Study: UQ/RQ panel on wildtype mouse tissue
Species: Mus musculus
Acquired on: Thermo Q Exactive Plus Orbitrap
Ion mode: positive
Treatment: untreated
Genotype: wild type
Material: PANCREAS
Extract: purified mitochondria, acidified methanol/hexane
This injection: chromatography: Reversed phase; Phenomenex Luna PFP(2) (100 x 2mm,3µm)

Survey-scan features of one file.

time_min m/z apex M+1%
5.05 630.619 6.9e6 46
5.05 612.611 4.5e5 46
5.05 742.520 1.5e5 65
5.05 752.528 9.5e4 -
5.05 750.543 9.1e4 -
5.05 696.633 8.4e4 60
5.06 674.642 3.7e5 53
5.06 685.391 2.1e5 -
5.06 656.634 1.8e5 49
5.06 792.680 8.1e4 -
5.07 828.649 2.0e5 60
5.07 833.598 9.1e4 85
5.11 622.615 1.9e6 44
5.11 604.605 1.4e6 47
5.11 644.597 2.4e5 45
5.11 796.652 1.1e5 -
5.11 986.790 1.1e5 63
5.14 698.561 8.9e4 -
5.15 705.503 9.8e4 51
5.19 744.592 1.1e5 56
5.19 613.449 8.0e4 -
5.23 824.655 2.2e5 65
5.23 663.632 1.1e5 40
5.24 662.647 2.4e5 -
5.24 644.629 1.4e5 54
5.27 636.630 9.3e5 48
5.27 618.620 6.4e5 45
5.27 658.612 1.3e5 55
5.30 627.464 2.0e5 -
5.31 628.478 9.3e4 26
5.33 638.656 3.3e5 42
5.35 666.696 8.3e4 51
5.36 615.579 1.3e6 43
5.37 641.480 2.0e5 56
5.37 631.540 1.0e5 -
5.37 705.132 8.9e4 60
5.38 684.204 2.6e6 64
5.38 676.661 3.3e5 48
5.38 658.648 1.9e5 -
5.40 794.618 6.2e5 44
5.40 793.613 5.7e5 -
5.40 620.438 1.2e5 -
5.42 647.421 1.2e5 50
5.43 628.375 2.3e5 41
5.44 650.645 4.6e6 47
5.44 632.635 3.1e6 47
5.44 672.626 5.4e5 49
5.44 614.624 2.2e5 -
5.47 881.664 1.1e5 64
5.50 699.596 4.8e5 46
5.50 721.581 1.8e5 38
5.50 824.600 1.1e5 54
5.52 655.495 3.4e5 50
5.62 812.656 7.4e5 64
5.62 817.610 6.7e5 58
5.62 795.630 6.5e5 58
5.62 833.584 2.8e5 61
5.68 664.658 1.7e5 50
5.68 646.653 1.0e5 50
5.69 808.606 2.7e5 56
5.69 810.591 1.1e5 -
5.72 980.279 1.2e5 97
5.72 794.642 1.1e5 -
5.76 909.701 1.2e5 57
5.82 621.631 8.4e4 51
5.91 678.677 8.7e4 53
5.96 862.681 2.1e5 46
5.97 861.678 2.2e5 -
6.00 896.769 1.5e5 66
6.02 870.749 8.9e4 66
6.06 758.223 1.4e6 74
6.12 808.662 4.8e5 62
6.25 880.722 3.3e5 68
6.25 863.696 2.0e5 66
6.25 885.674 1.4e5 69
6.25 901.642 9.3e4 76
6.43 898.784 1.9e5 60
6.45 872.773 1.5e5 59
6.59 612.608 1.8e5 46
6.59 666.604 1.2e5 -
6.64 640.589 4.2e5 45
6.70 694.633 8.2e4 -
6.74 668.620 5.6e5 46
6.74 610.574 1.7e5 45
6.91 612.611 2.3e5 49
6.91 921.728 8.7e4 62
6.92 900.804 1.6e5 63
6.95 874.788 1.6e5 60
6.96 879.772 8.1e4 57
6.97 895.713 9.1e4 66
7.00 832.241 1.1e6 79
7.00 848.772 1.2e5 68
7.02 853.727 8.2e4 60
7.16 696.651 4.3e5 49
7.16 638.606 2.6e5 47
7.22 879.635 1.1e5 65
7.28 666.639 2.4e5 48
7.67 850.789 9.6e4 64
8.33 615.572 9.1e4 -
8.33 910.259 8.8e4 -
